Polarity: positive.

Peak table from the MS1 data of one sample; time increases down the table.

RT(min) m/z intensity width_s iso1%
16.79 604.581 6.2e1 10 -
16.79 562.533 4.0e1 15 -
16.80 492.452 1.7e1 4 -
16.80 443.346 1.6e1 3 -
16.81 393.306 4.7e1 3 -
16.81 644.605 4.5e1 13 -
16.81 624.626 4.5e1 15 -
16.81 537.172 4.3e1 4 -
16.81 664.660 3.6e1 13 -
16.81 656.614 2.9e1 13 -
16.81 538.178 2.8e1 4 -
16.81 520.488 2.6e1 7 -
16.81 599.510 1.8e1 5 -
16.82 536.170 6.9e1 7 -
16.82 406.333 2.1e1 4 -
16.82 494.485 1.3e1 4 -
16.83 648.642 5.3e1 11 -
16.83 635.616 3.3e1 9 -
16.83 273.169 2.9e1 5 -
16.83 628.586 2.8e1 5 -
16.83 589.547 2.6e1 4 -
16.84 574.537 4.1e1 12 -
16.84 650.664 4.0e1 3 -
16.84 136.024 2.1e1 4 -
16.84 607.596 4.5e1 10 -
16.84 567.565 3.9e1 6 -
16.84 146.981 3.5e1 17 -
16.84 279.170 1.2e1 5 -
16.84 530.485 1.2e1 7 -
16.85 616.583 4.4e1 4 -
16.85 605.575 4.4e1 6 -
16.85 678.683 3.9e1 9 -
16.85 551.540 3.1e1 8 -
16.86 708.686 2.6e1 3 -
16.86 112.091 2.3e1 9 -
16.86 547.491 2.2e1 5 -
16.86 715.690 1.9e1 3 -
16.87 606.604 6.4e1 12 -
16.87 622.627 5.8e1 9 -
16.87 590.567 4.6e1 6 -
16.87 630.586 3.9e1 4 -
16.87 648.656 3.8e1 6 -
16.87 576.547 3.8e1 6 -
16.87 493.445 2.0e1 5 -
16.87 681.610 1.8e1 8 -
16.87 667.676 1.7e1 3 -
16.87 701.685 1.3e1 5 -
16.87 611.527 1.3e1 5 -
16.88 620.613 6.4e1 15 -
16.88 596.615 5.0e1 8 -
16.88 550.540 4.4e1 7 -
16.88 588.543 4.2e1 14 -
16.88 539.535 2.7e1 5 -
16.88 509.483 2.0e1 9 -
16.88 111.022 1.5e1 8 -
16.88 641.549 1.4e1 5 -
16.89 606.592 6.8e1 12 -
16.89 657.612 2.0e1 4 -
16.89 129.989 1.5e1 8 -
16.90 580.578 5.3e1 19 -
16.90 652.647 4.4e1 4 -
16.90 562.536 4.0e1 6 -
16.90 614.556 3.1e1 3 -
16.90 102.089 2.6e1 6 -
16.90 537.529 2.6e1 6 -
16.90 259.163 1.4e1 6 -
16.90 467.437 1.2e1 5 -
16.90 646.625 4.7e1 6 -
16.90 548.515 4.1e1 5 -
16.90 645.609 3.1e1 12 -
16.90 615.563 2.8e1 3 -
16.90 136.022 1.9e1 5 -
16.91 664.670 3.8e1 9 -
16.91 577.544 3.0e1 5 -
16.91 626.548 1.6e1 5 -
16.91 215.128 1.5e1 5 -
16.91 468.452 1.4e1 5 -
16.92 610.631 5.4e1 4 -
16.92 608.606 5.4e1 5 -
16.92 635.632 3.7e1 7 -
16.92 540.554 3.4e1 11 -
16.92 601.548 3.1e1 5 -
16.92 613.555 2.4e1 4 -
16.92 572.516 2.3e1 8 -
16.92 392.301 2.0e1 4 -
16.92 517.436 2.0e1 10 -
16.92 558.505 1.6e1 6 -
16.92 507.470 1.6e1 4 -
16.92 265.969 1.5e1 9 -
16.93 578.562 5.2e1 4 -
16.93 593.575 5.1e1 6 -
16.93 632.614 4.7e1 12 -
16.93 602.563 4.3e1 4 -
16.93 226.953 1.3e1 5 -
16.94 566.565 6.0e1 7 -
16.94 564.553 6.0e1 9 -
16.94 616.574 4.6e1 3 64
16.94 536.522 4.3e1 5 -
16.94 591.565 4.2e1 6 -
16.94 702.696 2.5e1 6 -
16.94 512.523 2.0e1 7 -
16.94 171.154 1.3e1 4 -
16.95 575.524 3.1e1 4 -
16.95 522.500 2.5e1 7 -
16.95 544.477 1.6e1 3 -
16.95 553.559 2.6e1 4 -
16.95 103.959 2.5e1 14 -
16.95 716.690 2.0e1 4 -
16.96 672.646 2.9e1 4 -
16.96 541.550 1.4e1 4 -
16.97 209.162 3.7e1 6 -
16.98 221.179 3.6e1 4 -
16.98 591.554 2.4e1 4 -
16.99 191.145 2.0e1 5 -
16.99 625.543 1.5e1 5 -
17.00 376.325 6.0e1 4 -
17.00 649.656 6.0e1 4 -
17.00 341.903 5.5e1 3 -
17.00 336.333 4.4e1 4 -
17.00 384.356 3.8e1 3 -
17.00 240.235 3.7e1 5 -
17.00 249.177 3.4e1 5 -
17.00 342.286 3.3e1 6 -
17.00 198.190 2.8e1 4 -
17.00 173.134 2.4e1 5 -
17.00 244.199 1.5e1 2 -
17.01 193.165 5.6e1 4 -
17.01 229.207 5.2e1 6 -
17.01 267.184 4.0e1 4 -
17.01 268.272 3.6e1 4 -
17.01 390.306 2.6e1 4 -
17.01 194.163 1.3e1 4 -
17.01 523.504 1.3e1 3 -
17.02 550.531 3.5e1 3 -
17.02 524.515 2.5e1 4 -
17.02 208.176 2.0e1 4 -
17.03 603.568 2.7e1 3 -
17.03 158.969 1.3e1 3 -
17.03 555.469 1.3e1 4 -
17.05 615.550 3.5e1 8 -
17.05 645.614 3.4e1 5 -
17.05 443.339 2.2e1 5 -
17.05 619.447 1.2e1 4 -
17.06 630.596 5.9e1 9 -
17.06 604.588 5.3e1 5 -
17.06 526.533 3.4e1 3 -
17.06 528.544 2.0e1 6 -
17.06 497.494 1.9e1 3 -
17.06 610.619 6.6e1 4 -
17.06 636.646 6.3e1 7 -
17.06 590.567 5.9e1 14 -
17.06 607.594 5.5e1 5 -
17.06 658.615 4.5e1 9 -
17.07 632.619 6.4e1 6 -
17.07 633.613 3.7e1 5 -
17.07 627.575 3.5e1 6 -
17.07 714.683 3.4e1 8 -
17.07 520.478 3.3e1 6 -
17.07 597.619 3.1e1 7 -
17.07 533.490 2.9e1 3 -
17.07 587.520 2.9e1 7 -
17.07 684.636 2.7e1 9 -
17.07 535.508 2.1e1 6 -
17.07 136.021 2.1e1 4 -
17.07 511.515 1.9e1 4 -
17.07 215.131 1.9e1 3 -
17.07 461.387 1.3e1 5 -
17.08 690.692 5.1e1 5 -
17.08 553.550 3.4e1 6 -
17.08 757.732 1.4e1 4 -
17.09 568.584 6.5e1 7 -
17.09 273.173 4.5e1 5 -
17.09 575.521 4.2e1 7 -
17.09 633.601 4.1e1 4 -
17.09 549.524 3.5e1 6 -
17.09 406.331 3.0e1 6 -
17.09 547.494 3.0e1 11 -
17.09 441.301 2.9e1 4 -
17.09 599.542 2.7e1 6 -
17.09 496.485 2.7e1 5 -
17.09 229.147 1.3e1 3 -
17.10 582.599 6.6e1 11 -
17.10 562.537 5.3e1 10 -
17.10 602.560 5.3e1 8 -
17.10 563.533 4.8e1 4 -
17.10 540.544 4.3e1 6 -
17.10 601.537 3.7e1 7 -
17.10 671.630 2.7e1 4 -
17.10 659.640 2.6e1 5 -
17.10 570.599 2.3e1 5 -
17.11 591.564 5.0e1 6 -
17.11 595.593 4.7e1 10 -
17.11 619.606 4.6e1 6 -
17.11 680.691 3.9e1 6 -
17.11 537.511 3.8e1 7 -
17.11 413.277 3.8e1 9 -
17.11 712.682 3.3e1 4 -
17.11 512.509 3.1e1 3 -
17.11 643.594 3.0e1 6 -
17.11 484.503 2.3e1 5 -
